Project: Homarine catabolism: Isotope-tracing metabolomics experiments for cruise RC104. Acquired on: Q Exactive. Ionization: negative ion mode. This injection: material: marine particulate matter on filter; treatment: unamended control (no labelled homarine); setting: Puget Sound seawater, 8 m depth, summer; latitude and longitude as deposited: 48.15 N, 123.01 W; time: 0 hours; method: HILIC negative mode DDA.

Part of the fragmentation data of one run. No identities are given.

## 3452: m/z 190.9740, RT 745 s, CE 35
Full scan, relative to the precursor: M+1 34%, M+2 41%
{"peak_list": [[74.9926, 6], [90.9701, 24], [132.9832, 25], [150.9583, 22], [164.9385, 63], [190.9741, 1000]]}

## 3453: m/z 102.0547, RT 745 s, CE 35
{"peak_list": [[58.9177, 40], [73.0282, 411], [75.9933, 61], [102.0548, 1000]]}

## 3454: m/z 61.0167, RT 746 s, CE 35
{"peak_list": [[60.9919, 1000]]}

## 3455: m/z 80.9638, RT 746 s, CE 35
{"peak_list": [[64.0180, 38], [65.0132, 132], [78.9577, 125], [80.9639, 1000]]}

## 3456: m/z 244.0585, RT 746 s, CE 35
{"peak_list": [[60.9918, 269], [74.9924, 80], [78.9578, 425], [95.9605, 161], [96.9684, 505], [122.9840, 89], [152.0107, 110], [168.0143, 45], [173.8965, 40], [186.0250, 57], [195.9572, 79], [198.0101, 123], [202.1187, 63], [208.9479, 48], [217.9518, 61], [226.0052, 1000], [230.9421, 51]]}

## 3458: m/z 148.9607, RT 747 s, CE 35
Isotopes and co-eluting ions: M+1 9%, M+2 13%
{"peak_list": [[74.9925, 558], [148.9608, 1000]]}

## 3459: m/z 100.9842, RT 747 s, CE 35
{"peak_list": [[56.9946, 382], [58.0286, 368], [60.9919, 356], [65.0252, 128], [65.9954, 110], [74.9926, 1000], [84.9502, 156]]}

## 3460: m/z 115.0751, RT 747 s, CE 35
{"peak_list": [[71.0125, 207], [71.0488, 178], [73.0394, 178], [74.9925, 548], [82.0523, 59], [115.0752, 1000]]}

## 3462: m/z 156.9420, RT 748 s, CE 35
{"peak_list": [[74.9925, 205], [79.9799, 50], [90.9701, 1000], [92.0493, 87], [93.0527, 444], [130.0400, 88], [133.9840, 136], [156.9426, 62]]}

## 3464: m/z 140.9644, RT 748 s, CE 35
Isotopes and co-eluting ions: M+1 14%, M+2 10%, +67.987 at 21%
{"peak_list": [[63.9612, 54], [74.9925, 1000]]}

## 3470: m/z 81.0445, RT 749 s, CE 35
{"peak_list": [[62.9628, 15], [64.0179, 49], [65.0133, 192], [78.9578, 176], [81.0445, 1000]]}

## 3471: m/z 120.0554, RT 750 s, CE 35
{"peak_list": [[61.9872, 56], [65.0132, 37], [68.0067, 18], [71.0498, 21], [79.0289, 54], [93.0334, 24], [120.0555, 1000]]}

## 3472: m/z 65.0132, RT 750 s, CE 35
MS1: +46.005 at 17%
{"peak_list": [[55.9465, 7], [65.0133, 1000]]}

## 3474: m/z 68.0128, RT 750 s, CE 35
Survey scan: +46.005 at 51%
{"peak_list": [[50.0024, 334], [65.9973, 19], [68.0129, 1000]]}

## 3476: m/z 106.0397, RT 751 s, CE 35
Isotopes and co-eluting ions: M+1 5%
{"peak_list": [[59.9952, 25], [64.0180, 105], [65.0132, 130], [66.9568, 8], [69.9001, 6], [69.9135, 6], [102.9219, 11], [103.9190, 12], [106.0398, 1000]]}

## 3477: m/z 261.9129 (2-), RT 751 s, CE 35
{"peak_list": [[50.0235, 69], [56.8449, 72], [60.9919, 75], [63.8606, 72], [69.6226, 71], [74.9925, 208], [90.3390, 70], [99.6227, 76], [108.3835, 80], [140.7104, 75], [154.4078, 70], [158.7340, 78], [182.7083, 82], [192.3374, 73], [203.8885, 75], [215.9367, 80], [218.4850, 253], [222.9431, 107], [224.9423, 144], [231.9486, 132], [235.9332, 349], [244.9389, 191], [245.4400, 101], [248.0144, 76], [248.9243, 110], [252.4711, 80], [253.6161, 77], [257.9285, 1000], [258.4294, 295], [261.9128, 428], [270.9185, 319], [270.9347, 70], [271.4189, 215], [271.4370, 76], [279.9234, 87], [523.4228, 78]]}

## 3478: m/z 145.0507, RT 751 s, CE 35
{"peak_list": [[54.9391, 63], [77.0134, 67], [83.0489, 81], [102.0548, 182], [118.0399, 1000], [128.0341, 76], [145.0509, 377]]}

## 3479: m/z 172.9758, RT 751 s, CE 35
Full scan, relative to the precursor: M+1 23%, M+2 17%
{"peak_list": [[74.9925, 498], [90.9701, 151], [132.0556, 69], [132.9832, 1000], [146.0350, 45], [154.9465, 358], [172.9760, 924]]}

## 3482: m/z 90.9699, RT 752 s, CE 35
{"peak_list": [[50.0023, 22], [59.9660, 7], [74.9895, 101], [90.9700, 1000]]}

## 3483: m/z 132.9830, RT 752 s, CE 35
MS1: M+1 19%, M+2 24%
{"peak_list": [[65.0132, 9], [74.9925, 85], [91.0288, 9], [93.0000, 30], [106.0399, 8], [132.9832, 1000]]}

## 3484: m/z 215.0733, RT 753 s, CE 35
{"peak_list": [[65.9570, 109], [66.9648, 215], [74.9925, 28], [92.0494, 29], [93.0527, 40], [132.9831, 27], [138.0385, 29], [139.0418, 27], [142.9963, 38], [143.9997, 62], [144.0080, 41], [147.0999, 74], [148.9609, 194], [149.1155, 138], [158.0071, 14], [159.0106, 24], [171.0191, 9], [174.9403, 51], [188.9536, 22], [192.9510, 36], [192.9716, 9], [215.0735, 1000]]}

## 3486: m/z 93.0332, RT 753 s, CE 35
{"peak_list": [[65.0133, 53], [65.0384, 22], [65.9972, 19], [72.1063, 9], [73.0102, 60], [74.9895, 18], [90.0026, 8], [90.9701, 25], [93.0333, 1000]]}

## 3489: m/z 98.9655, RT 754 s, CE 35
{"peak_list": [[60.9918, 565], [82.9529, 1000]]}

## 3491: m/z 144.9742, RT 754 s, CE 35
{"peak_list": [[58.9984, 109], [63.0352, 121], [72.0535, 131], [115.8852, 126], [115.8893, 132], [118.0399, 1000]]}

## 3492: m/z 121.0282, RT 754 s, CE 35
{"peak_list": [[65.0132, 167], [65.9973, 405], [93.0334, 540], [94.9918, 398], [121.0282, 1000]]}

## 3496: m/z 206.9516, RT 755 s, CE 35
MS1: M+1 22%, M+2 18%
{"peak_list": [[74.9926, 13], [132.9832, 73], [148.9609, 6], [206.9517, 1000]]}

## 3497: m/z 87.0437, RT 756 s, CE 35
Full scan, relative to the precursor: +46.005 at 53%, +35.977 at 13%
{"peak_list": [[69.9255, 58], [78.9458, 56], [87.0439, 1000]]}

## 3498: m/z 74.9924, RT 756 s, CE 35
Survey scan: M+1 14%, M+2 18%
{"peak_list": [[74.9925, 1000]]}

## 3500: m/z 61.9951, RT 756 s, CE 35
{"peak_list": [[61.9871, 1000], [61.9951, 222]]}

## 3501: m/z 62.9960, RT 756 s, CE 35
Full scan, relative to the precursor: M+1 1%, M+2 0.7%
{"peak_list": [[60.9919, 6], [62.9961, 1000]]}

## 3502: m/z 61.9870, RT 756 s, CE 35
{"peak_list": [[61.9871, 1000], [61.9951, 228]]}

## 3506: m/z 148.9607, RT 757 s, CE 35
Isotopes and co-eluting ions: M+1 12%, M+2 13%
{"peak_list": [[74.9925, 603], [148.9608, 1000]]}

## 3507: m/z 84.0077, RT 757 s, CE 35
{"peak_list": [[50.0163, 1000], [57.0334, 949], [60.0195, 836], [78.9564, 801]]}

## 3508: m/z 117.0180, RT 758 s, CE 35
{"peak_list": [[73.0282, 1000], [90.0086, 98], [99.0073, 90], [99.9245, 117], [117.0182, 226]]}

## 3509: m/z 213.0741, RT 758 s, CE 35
{"peak_list": [[63.9612, 103], [64.9690, 216], [65.9684, 15], [92.0493, 31], [93.0526, 35], [136.0427, 29], [137.0462, 19], [141.0005, 33], [142.0041, 51], [147.0998, 73], [148.1121, 14], [149.1154, 121], [156.0114, 16], [157.0153, 21], [213.0779, 1000]]}

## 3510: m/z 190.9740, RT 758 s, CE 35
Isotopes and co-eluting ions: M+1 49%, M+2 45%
{"peak_list": [[74.9924, 6], [90.9700, 20], [132.9832, 19], [134.9809, 7], [150.9584, 17], [164.9385, 69], [190.9741, 1000]]}

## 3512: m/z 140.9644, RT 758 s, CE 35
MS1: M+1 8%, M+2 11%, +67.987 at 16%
{"peak_list": [[63.9612, 50], [74.9925, 1000]]}

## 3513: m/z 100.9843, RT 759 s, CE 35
{"peak_list": [[56.9946, 542], [58.0286, 358], [60.9919, 263], [74.9925, 1000], [76.9230, 129], [96.9381, 126]]}

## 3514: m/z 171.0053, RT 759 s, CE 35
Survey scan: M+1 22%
{"peak_list": [[78.9578, 1000], [96.9683, 62], [171.0054, 137]]}

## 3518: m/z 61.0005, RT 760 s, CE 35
{"peak_list": [[60.9918, 1000]]}
